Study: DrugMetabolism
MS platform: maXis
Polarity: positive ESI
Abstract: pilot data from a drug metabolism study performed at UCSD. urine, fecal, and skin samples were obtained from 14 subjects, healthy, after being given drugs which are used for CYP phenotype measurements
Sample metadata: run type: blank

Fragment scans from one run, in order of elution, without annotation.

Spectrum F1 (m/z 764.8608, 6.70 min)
<peaks>
81.0257; 6
99.0788; 11
101.0890; 7
115.0728; 7
117.0857; 32
166.1263; 8
175.1278; 14
195.1516; 7
197.0109; 6
233.1716; 13
262.1909; 5
307.0845; 6
337.1096; 12
363.9126; 6
365.1380; 7
367.2617; 6
400.9615; 7
408.2572; 6
409.7601; 10
421.9468; 6
447.2917; 10
449.2431; 6
495.4691; 6
496.3270; 8
496.8247; 10
505.3340; 14
537.2565; 6
621.4141; 12
638.9705; 6
679.4615; 10
756.8796; 8
757.2149; 6
762.5386; 13
762.8757; 13
763.2053; 11
764.8583; 100
</peaks>

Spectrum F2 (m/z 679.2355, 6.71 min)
<peaks>
337.1037; 46
338.1039; 10
365.1371; 100
366.1413; 19
367.1470; 4
</peaks>

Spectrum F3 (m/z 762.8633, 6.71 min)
<peaks>
87.0412; 41
99.0771; 100
117.0874; 49
175.1304; 63
177.1153; 28
195.1542; 30
204.1495; 28
215.1438; 28
224.1702; 27
234.1781; 31
247.8270; 27
305.1488; 29
325.2192; 46
337.1122; 27
365.0945; 26
371.2446; 26
387.2329; 29
389.2711; 49
421.2339; 81
430.0852; 32
437.7588; 33
445.2310; 37
467.3023; 27
467.8151; 27
525.8613; 31
554.3699; 25
612.4152; 32
621.4181; 25
679.1141; 28
713.4080; 26
752.4962; 33
757.5121; 41
759.6540; 27
762.8738; 95
</peaks>

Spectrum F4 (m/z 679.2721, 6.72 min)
<peaks>
337.1046; 40
338.1115; 10
365.1363; 100
366.1396; 23
</peaks>

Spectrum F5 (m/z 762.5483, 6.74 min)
<peaks>
87.0347; 27
99.0760; 40
113.0556; 29
117.0862; 43
118.0906; 28
155.1098; 29
174.0861; 43
175.1319; 100
228.1229; 30
233.1751; 81
302.2062; 30
312.2079; 27
364.2428; 31
409.2715; 45
410.2663; 27
444.2685; 24
495.7735; 24
496.3316; 37
496.8295; 31
523.4776; 31
530.3106; 25
556.8542; 24
563.3857; 30
586.6818; 25
601.4746; 28
618.5397; 25
622.4316; 29
641.4336; 31
649.4136; 31
737.5122; 29
739.5643; 29
759.6365; 42
</peaks>

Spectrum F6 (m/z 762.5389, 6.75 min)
<peaks>
87.0419; 19
99.0771; 45
101.0930; 33
115.0718; 18
117.0842; 49
157.1178; 22
175.1291; 72
186.1229; 20
195.1487; 26
232.8027; 19
233.1765; 44
252.1629; 19
273.1881; 35
290.1566; 19
291.2178; 62
305.8779; 30
323.8983; 27
329.1677; 21
346.0200; 20
350.8986; 19
409.2714; 32
444.2731; 21
445.1275; 27
445.2411; 40
448.3032; 19
495.8346; 25
502.3120; 21
541.3925; 22
582.8981; 20
618.8937; 21
679.4639; 22
737.5037; 29
743.6895; 19
755.9467; 22
759.5240; 24
762.5396; 100
</peaks>

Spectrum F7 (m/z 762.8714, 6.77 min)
<peaks>
108.0818; 67
117.0853; 100
157.1100; 69
159.1350; 33
175.1312; 64
203.0905; 66
204.1457; 36
213.1229; 45
233.1707; 60
234.1788; 65
247.8241; 29
277.2791; 28
291.2192; 40
305.8670; 30
306.2029; 32
328.1736; 32
337.1089; 39
367.8937; 29
371.2354; 33
400.7664; 32
428.2732; 33
429.2327; 29
438.7969; 47
446.2412; 41
449.2981; 33
467.3071; 76
504.2115; 33
543.2637; 38
563.3720; 46
632.4201; 29
720.5572; 29
737.5375; 30
757.3759; 28
762.8779; 61
</peaks>

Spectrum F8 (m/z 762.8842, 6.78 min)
<peaks>
87.0334; 24
99.0781; 60
101.0933; 27
115.0728; 24
117.0940; 50
157.1210; 37
166.1270; 77
175.1276; 35
193.7758; 25
213.1167; 24
230.2053; 28
233.1732; 100
244.1641; 37
250.2452; 24
251.8213; 24
267.8514; 26
302.2069; 35
305.8611; 28
329.2063; 26
351.2269; 27
409.7881; 28
429.2749; 24
445.2332; 69
446.2369; 25
505.3395; 50
525.3447; 41
531.3164; 24
553.3856; 24
574.8912; 24
647.4014; 33
680.4744; 28
735.2847; 26
737.5035; 37
753.7918; 24
756.8564; 25
762.8796; 50
</peaks>

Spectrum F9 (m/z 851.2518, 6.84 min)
<peaks>
108.0824; 18
115.0741; 26
157.1217; 12
195.1555; 11
223.0667; 21
225.0444; 18
281.0488; 19
282.1878; 11
297.0848; 26
299.0548; 30
299.0997; 11
330.2405; 10
339.0388; 10
341.0193; 11
355.0703; 100
356.0747; 42
359.0241; 18
360.0379; 14
366.1417; 14
371.0942; 88
372.0986; 47
373.0913; 20
397.3852; 11
419.1663; 11
429.0872; 33
430.0896; 18
438.2823; 10
445.1183; 76
446.1204; 32
503.1116; 30
519.1261; 10
520.1429; 14
524.3387; 11
681.3699; 12
849.6023; 11
851.2430; 10
</peaks>

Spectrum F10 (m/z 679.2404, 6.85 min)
<peaks>
337.1061; 36
338.1083; 6
365.1365; 100
366.1386; 24
</peaks>

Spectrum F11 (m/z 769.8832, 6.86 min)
<peaks>
87.0397; 45
97.0640; 33
101.0559; 41
101.0926; 35
108.0790; 100
116.0765; 34
117.0872; 67
156.0914; 37
159.1310; 48
166.1241; 60
175.1301; 52
195.1514; 43
195.8046; 40
215.1461; 73
233.1701; 89
243.1419; 37
255.1484; 42
273.1924; 80
302.2043; 34
302.7044; 37
337.1096; 45
349.2568; 75
415.2513; 36
432.9736; 34
447.2882; 37
563.3754; 60
650.9425; 40
679.4507; 35
729.9445; 34
737.5032; 75
765.8493; 69
766.1934; 45
767.5134; 35
767.7775; 36
767.8464; 56
768.1790; 95
</peaks>

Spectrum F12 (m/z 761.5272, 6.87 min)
<peaks>
101.0868; 29
108.0844; 29
115.0708; 34
117.0889; 41
118.0910; 38
157.1041; 41
166.1289; 33
175.1349; 65
186.1250; 48
203.0882; 33
213.7828; 39
215.1418; 34
228.8135; 45
233.1711; 37
286.8592; 37
290.1587; 45
305.8688; 53
325.2162; 37
409.2674; 100
438.2980; 97
445.2333; 32
447.2973; 39
466.3051; 39
467.8103; 60
468.3165; 37
495.8140; 35
496.3351; 49
497.8363; 34
525.8475; 55
526.3401; 30
583.3871; 34
603.9256; 31
612.4157; 46
670.4445; 37
737.4987; 30
757.5156; 34
</peaks>

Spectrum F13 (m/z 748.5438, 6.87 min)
<peaks>
83.0819; 17
87.0386; 23
99.0753; 12
101.0911; 25
108.0817; 61
115.0710; 30
117.0875; 100
137.1043; 41
157.1175; 20
159.1291; 13
166.1250; 54
175.1336; 51
177.1231; 12
186.1212; 44
195.1475; 36
195.8029; 13
206.1398; 24
215.1542; 23
233.1728; 39
235.1578; 15
244.1636; 39
245.1676; 12
253.8454; 21
273.1931; 30
279.1977; 14
291.2168; 30
349.2550; 15
389.2499; 19
395.2827; 12
447.2900; 32
448.3334; 13
563.3768; 14
564.3917; 13
572.3901; 12
679.4653; 19
737.4998; 16
</peaks>

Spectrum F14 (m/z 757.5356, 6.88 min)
<peaks>
81.0252; 37
99.0766; 42
101.0926; 37
115.0728; 25
117.0873; 62
157.1190; 61
175.1317; 60
186.1212; 23
195.1471; 37
215.1442; 54
233.1730; 54
235.1593; 28
244.1661; 28
247.8303; 100
248.1639; 37
267.1778; 57
305.8781; 34
305.9035; 24
325.2220; 45
351.2193; 36
351.7302; 32
380.7501; 33
381.2639; 31
409.2726; 31
409.7654; 37
438.2899; 64
438.7975; 40
447.2921; 32
467.3126; 75
496.3278; 61
524.3494; 46
525.3461; 58
554.3698; 26
554.8724; 31
563.3834; 24
583.3846; 40
</peaks>

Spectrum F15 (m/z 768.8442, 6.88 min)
<peaks>
81.0281; 5
117.0873; 19
134.1118; 5
157.1154; 6
175.1324; 6
194.9915; 8
215.1471; 12
233.1698; 10
235.1558; 7
254.1828; 5
273.6957; 8
309.2285; 7
313.1449; 6
315.1952; 6
320.2628; 6
322.2285; 9
337.1028; 9
360.7527; 6
361.2417; 5
389.2642; 6
423.1940; 7
473.2545; 6
560.8394; 5
563.3697; 10
679.4570; 5
680.4792; 7
737.4932; 7
759.3151; 5
764.5283; 36
764.8559; 100
765.1934; 63
765.5255; 59
765.8538; 24
766.1942; 5
766.5492; 7
768.8373; 7
</peaks>

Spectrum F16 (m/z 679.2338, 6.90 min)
<peaks>
337.1045; 50
338.1070; 8
365.1357; 100
366.1397; 26
</peaks>

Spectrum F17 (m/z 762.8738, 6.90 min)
<peaks>
101.0894; 23
108.0837; 44
117.0877; 100
186.1208; 29
193.7734; 23
232.1327; 36
233.1773; 23
244.1634; 32
247.8285; 35
279.1258; 21
292.7379; 31
305.8699; 50
357.2163; 21
373.2105; 23
389.2663; 31
409.3157; 20
429.8673; 21
438.2923; 34
445.2389; 54
458.9912; 23
467.3085; 42
467.7422; 27
496.3238; 30
505.3376; 36
525.3475; 47
525.3906; 41
526.3149; 22
560.3498; 21
563.3710; 30
611.3847; 23
679.4612; 21
706.9207; 22
737.4960; 31
756.8585; 29
762.8756; 77
</peaks>

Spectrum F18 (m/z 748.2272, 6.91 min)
<peaks>
81.0259; 31
87.0399; 23
99.0766; 34
101.0914; 35
108.0826; 66
115.0713; 44
117.0875; 100
137.1037; 45
157.0994; 15
157.1195; 32
166.1248; 78
175.1303; 95
186.1205; 25
195.1484; 39
195.8016; 29
204.1523; 25
214.1330; 16
215.1486; 50
224.1683; 52
233.1759; 41
235.1646; 14
244.1673; 25
264.1803; 13
273.1907; 39
279.1969; 18
291.2138; 41
331.2264; 18
349.2632; 17
389.2533; 26
447.2941; 27
456.3203; 31
505.3337; 25
563.3743; 20
621.4098; 16
679.4594; 20
737.5107; 31
</peaks>

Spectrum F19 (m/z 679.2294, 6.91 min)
<peaks>
337.1058; 48
338.1083; 11
365.1366; 100
366.1395; 24
</peaks>

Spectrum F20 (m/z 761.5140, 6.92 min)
<peaks>
99.0777; 24
108.0825; 23
115.0706; 25
117.0864; 100
137.1074; 27
157.1201; 31
175.1297; 53
186.1254; 26
206.1391; 39
233.1697; 41
244.1660; 35
248.1613; 19
291.2130; 33
302.2067; 19
305.8752; 24
352.2296; 20
363.9163; 23
381.2499; 24
390.2485; 18
409.2618; 23
438.2878; 53
447.2894; 22
460.9835; 19
467.3042; 31
467.8115; 35
468.3089; 27
473.2890; 20
473.7866; 23
496.3257; 26
505.3311; 19
525.8570; 25
554.3734; 26
555.8755; 25
583.3978; 22
612.4001; 18
670.9499; 20
</peaks>

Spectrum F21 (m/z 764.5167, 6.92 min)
<peaks>
99.0799; 5
108.0829; 4
115.0736; 3
117.0869; 11
137.1094; 4
157.1208; 11
166.1213; 4
175.0873; 4
175.1331; 14
186.1192; 5
215.1462; 3
232.7960; 4
233.1744; 9
244.1623; 4
261.1331; 8
267.1773; 9
286.2356; 4
291.2200; 3
305.8736; 6
329.1869; 3
363.9208; 5
380.2457; 3
380.7490; 3
407.3004; 4
438.2801; 3
447.2953; 3
467.3080; 5
496.3333; 5
496.8283; 5
679.4695; 4
680.4693; 4
737.4922; 5
761.2601; 4
762.5303; 7
762.8777; 10
764.5232; 100
</peaks>

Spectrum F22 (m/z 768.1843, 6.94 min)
<peaks>
87.0385; 5
99.0759; 7
109.0972; 4
117.0856; 8
175.1328; 5
215.1439; 7
244.1673; 5
273.1859; 4
337.2415; 4
563.3790; 4
621.4163; 4
679.4566; 4
738.5154; 4
764.1881; 52
764.5241; 98
764.7053; 3
764.8629; 100
765.1969; 62
765.4112; 4
765.5298; 16
765.8635; 14
766.1870; 9
</peaks>

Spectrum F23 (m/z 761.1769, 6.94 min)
<peaks>
87.0385; 41
117.0866; 100
123.0392; 44
157.1250; 27
166.1288; 27
175.1284; 83
213.7900; 28
215.1453; 37
215.1628; 33
233.1733; 77
273.1901; 31
286.8484; 29
291.2194; 43
331.2138; 46
342.2223; 38
371.2396; 30
380.2395; 48
380.7498; 52
438.2859; 49
447.3049; 46
467.3155; 43
467.8134; 39
496.8365; 69
505.3366; 35
525.3469; 45
525.8547; 53
526.3589; 28
555.3667; 29
563.0181; 26
563.3629; 28
583.3824; 59
584.8969; 26
612.4088; 31
612.9084; 39
613.4135; 32
757.5150; 44
</peaks>

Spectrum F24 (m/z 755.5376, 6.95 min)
<peaks>
99.0774; 20
157.1219; 32
166.1230; 22
175.1337; 45
186.1203; 53
195.1445; 20
215.1468; 45
233.1714; 35
244.1623; 17
247.8270; 30
248.1690; 17
267.1820; 20
273.1905; 30
305.8731; 23
306.2079; 19
325.2169; 29
331.2099; 21
351.2246; 19
380.2449; 46
389.2580; 32
438.2900; 100
438.7877; 27
447.2874; 43
467.3106; 100
467.8105; 48
496.3280; 68
505.3319; 34
525.3506; 41
525.8421; 23
554.3748; 40
583.3915; 29
583.8881; 19
612.4429; 29
612.9163; 32
679.4586; 20
737.4975; 26
</peaks>

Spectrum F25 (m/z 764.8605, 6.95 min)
<peaks>
99.0773; 9
100.0834; 4
101.0909; 4
108.0805; 9
115.0700; 8
117.0887; 19
137.1051; 4
157.1228; 6
166.1197; 8
175.1290; 11
176.1355; 6
215.1436; 10
224.1654; 6
231.1573; 5
233.1751; 8
261.1364; 5
290.1591; 4
291.2176; 4
302.2116; 6
329.8741; 5
380.2347; 4
383.2606; 8
409.2607; 7
438.2855; 6
496.3275; 10
501.7952; 5
505.3505; 4
525.3462; 7
564.3776; 4
699.4722; 5
737.5016; 5
757.5735; 4
762.5451; 5
762.8755; 13
763.2010; 8
764.8601; 100
</peaks>

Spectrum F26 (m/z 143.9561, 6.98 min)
<peaks>
74.9316; 6
88.0703; 4
114.9505; 4
115.9600; 7
121.9627; 100
124.9737; 4
131.9582; 10
132.9629; 4
135.9704; 8
</peaks>

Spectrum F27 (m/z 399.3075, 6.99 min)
<peaks>
101.0914; 12
115.9578; 10
123.1140; 7
127.0699; 9
129.0530; 6
133.9687; 7
137.0930; 6
163.0709; 13
184.0324; 7
193.9583; 7
199.0703; 6
207.0173; 9
212.9143; 6
215.0522; 6
269.9282; 6
285.8015; 6
294.9786; 10
299.1530; 14
299.2100; 6
308.9892; 7
337.9861; 6
338.9852; 6
352.0725; 6
352.3175; 7
357.9901; 6
366.3264; 7
367.9954; 12
368.9717; 6
368.9957; 7
375.9577; 6
376.9978; 17
377.9960; 26
387.0081; 7
389.7056; 6
391.0124; 7
399.3059; 100
</peaks>

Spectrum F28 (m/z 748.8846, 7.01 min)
<peaks>
81.0264; 14
87.0404; 19
99.0758; 53
101.0915; 40
108.0816; 70
115.0710; 54
117.0869; 100
137.1057; 43
157.1195; 37
166.1282; 34
175.1308; 81
186.1229; 27
195.1466; 53
195.8022; 15
204.1516; 17
206.1384; 18
215.1485; 50
224.1682; 23
233.1724; 64
234.1749; 16
235.1591; 26
244.1658; 19
253.8503; 20
259.8483; 18
273.1898; 35
291.2153; 40
302.2058; 17
318.2278; 18
360.2515; 21
389.2590; 18
447.2899; 23
505.3351; 26
563.3759; 17
621.4214; 28
679.4579; 15
737.4984; 23
</peaks>

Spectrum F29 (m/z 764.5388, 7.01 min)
<peaks>
87.0374; 37
101.0905; 60
117.0878; 77
137.1037; 64
157.1207; 57
166.1211; 30
173.1145; 38
174.0692; 27
175.1316; 44
193.7730; 44
204.1511; 39
215.1486; 34
233.1747; 90
234.1849; 24
244.1672; 61
261.1359; 31
262.1949; 34
273.1874; 23
286.8625; 49
305.8688; 77
364.2415; 28
380.2464; 23
409.2635; 45
438.2901; 29
445.2299; 25
447.2916; 42
467.3100; 29
483.3492; 25
496.3208; 26
554.8712; 25
563.3816; 24
621.4164; 24
737.5157; 43
742.5594; 30
762.5353; 54
762.8758; 100
</peaks>

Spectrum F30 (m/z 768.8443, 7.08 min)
<peaks>
87.0364; 7
89.0436; 7
99.0742; 9
116.0734; 8
117.0888; 20
137.1065; 7
166.1265; 6
175.1324; 14
186.1210; 14
197.0148; 8
222.7796; 8
229.0011; 12
233.1755; 12
240.8315; 7
261.1364; 7
291.2173; 7
317.8925; 10
413.3112; 7
423.2525; 6
425.2171; 6
434.2932; 7
452.2909; 8
549.4763; 7
563.3776; 9
621.4234; 6
663.4717; 6
737.5097; 6
764.5327; 10
764.7728; 15
764.8562; 100
765.1906; 81
765.5295; 46
766.5310; 9
766.8372; 6
768.8357; 10
</peaks>

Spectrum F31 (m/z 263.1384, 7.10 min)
<peaks>
87.0385; 10
171.0542; 9
171.9786; 9
176.0806; 7
176.8646; 12
228.8956; 9
233.9003; 12
238.8813; 11
243.8933; 11
245.1215; 6
257.8994; 9
258.8842; 6
261.1001; 9
261.1318; 100
263.1356; 28
</peaks>

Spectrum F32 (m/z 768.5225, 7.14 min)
<peaks>
85.0715; 5
87.0384; 9
108.0819; 10
117.0867; 26
137.1093; 8
156.0915; 7
157.1171; 10
166.1281; 7
175.1299; 8
176.9849; 5
177.1150; 5
186.1235; 5
189.0069; 5
195.7966; 5
213.0014; 8
214.9816; 5
233.1819; 13
244.1694; 9
253.8480; 6
273.1905; 17
309.8620; 5
561.3486; 5
562.3622; 8
563.3754; 8
692.6746; 6
737.4972; 6
764.1817; 10
764.5229; 85
764.8615; 100
765.0892; 8
765.1956; 84
765.4529; 5
765.5300; 26
765.8475; 9
766.1965; 8
766.3586; 6
</peaks>

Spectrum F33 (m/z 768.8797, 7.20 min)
<peaks>
87.0387; 14
99.0789; 9
115.0717; 26
117.0851; 17
138.1014; 9
157.1217; 12
166.1259; 13
173.1176; 11
174.0691; 8
175.1336; 18
186.1276; 8
197.0101; 8
224.1667; 17
231.0196; 8
233.1121; 8
233.1728; 21
244.1666; 13
247.8364; 12
253.8481; 16
260.1886; 11
291.2135; 13
304.8864; 12
319.1846; 9
374.2820; 8
387.2307; 11
398.2730; 11
505.3320; 15
530.8282; 8
679.4778; 14
737.5004; 16
764.5352; 22
764.8526; 100
765.1946; 55
765.5274; 41
765.8557; 11
766.1564; 11
</peaks>

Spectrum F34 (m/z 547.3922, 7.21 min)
<peaks>
151.0902; 4
193.0104; 9
243.1644; 3
261.1386; 3
298.3484; 5
304.8338; 3
305.1363; 100
306.0712; 4
306.1404; 26
323.1513; 19
325.1320; 4
337.1079; 6
400.0943; 4
435.2816; 3
523.4147; 3
545.3381; 4
</peaks>

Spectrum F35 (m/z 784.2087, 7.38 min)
<peaks>
117.0861; 24
156.9879; 8
166.1272; 9
175.0705; 10
175.1316; 28
177.1203; 9
195.1528; 10
224.1759; 16
233.1711; 14
243.1542; 9
273.1817; 11
274.1838; 9
305.0099; 9
318.2210; 12
327.0389; 9
338.1215; 9
365.1311; 11
387.2359; 9
389.2487; 11
390.2697; 9
429.2929; 11
433.0424; 10
435.2854; 10
438.2868; 14
467.0932; 10
494.3043; 8
494.8602; 10
506.0224; 8
554.8589; 10
679.4657; 13
758.0040; 9
768.7299; 11
777.2464; 9
780.5029; 9
782.5988; 11
784.2026; 100
</peaks>

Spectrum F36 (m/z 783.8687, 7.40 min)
<peaks>
81.0261; 5
101.0916; 4
108.0826; 6
109.0742; 5
117.0847; 12
135.1170; 5
166.1297; 5
175.1326; 8
176.7921; 5
186.1237; 11
195.1099; 5
210.0766; 5
217.1087; 11
309.8661; 6
322.2263; 5
338.1040; 5
339.1061; 6
344.9011; 8
365.1423; 9
389.2468; 4
400.7623; 5
438.2839; 6
445.2326; 6
470.2831; 5
496.3296; 5
505.3365; 6
565.3746; 5
583.3881; 7
737.4836; 5
764.5226; 5
781.2094; 5
781.3353; 5
781.5457; 8
781.8920; 16
782.0250; 7
783.8680; 100
</peaks>

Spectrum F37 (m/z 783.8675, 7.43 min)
<peaks>
99.0761; 6
108.0798; 4
156.0994; 4
166.1302; 4
175.1337; 5
177.1170; 6
204.1557; 6
218.1037; 5
226.8763; 5
255.2006; 4
267.8553; 6
286.8297; 4
291.7195; 4
298.1662; 4
305.2126; 4
305.8701; 5
310.8393; 4
357.7576; 4
369.2417; 4
398.2713; 4
418.2873; 4
445.2334; 6
447.2906; 7
561.0656; 5
581.3227; 4
612.4211; 5
641.4275; 5
655.1843; 4
680.4819; 4
717.6190; 4
723.3934; 4
734.9237; 5
737.4973; 5
757.8168; 5
782.2015; 9
783.8736; 100
</peaks>

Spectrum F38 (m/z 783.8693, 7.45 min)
<peaks>
87.0419; 6
101.0918; 6
117.0924; 10
136.0779; 6
137.1054; 10
155.0745; 7
175.1288; 6
185.1287; 10
233.1750; 8
247.8224; 6
268.0374; 8
283.2495; 6
296.9359; 5
306.2071; 8
322.7079; 6
337.1099; 21
365.1603; 8
447.2784; 6
468.2950; 8
487.3118; 6
532.3345; 7
582.8894; 6
583.1434; 6
612.9025; 7
618.8846; 6
667.1110; 5
670.4426; 5
692.4686; 5
733.9102; 5
737.4824; 5
747.7980; 5
781.9240; 6
783.8727; 100
</peaks>

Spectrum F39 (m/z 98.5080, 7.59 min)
<peaks>
86.0016; 10
87.0004; 100
88.9398; 10
90.9438; 7
90.9823; 9
95.0048; 8
96.0053; 55
97.0039; 14
</peaks>

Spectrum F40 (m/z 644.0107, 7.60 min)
<peaks>
149.0580; 18
193.9338; 8
206.9243; 7
208.8985; 11
215.7853; 9
232.9324; 7
288.8013; 7
308.9643; 7
314.2665; 8
352.9079; 7
368.8062; 8
384.8202; 7
386.7664; 7
396.7610; 9
405.0268; 11
410.9823; 9
414.0580; 7
428.7524; 7
497.7427; 8
504.7760; 6
517.7327; 6
525.1541; 8
551.2090; 6
558.7203; 10
562.0867; 9
564.2597; 6
578.4118; 9
578.7380; 8
579.2096; 7
586.7284; 7
589.5893; 6
591.1964; 8
594.6521; 6
610.6080; 8
637.9650; 6
644.0030; 100
</peaks>
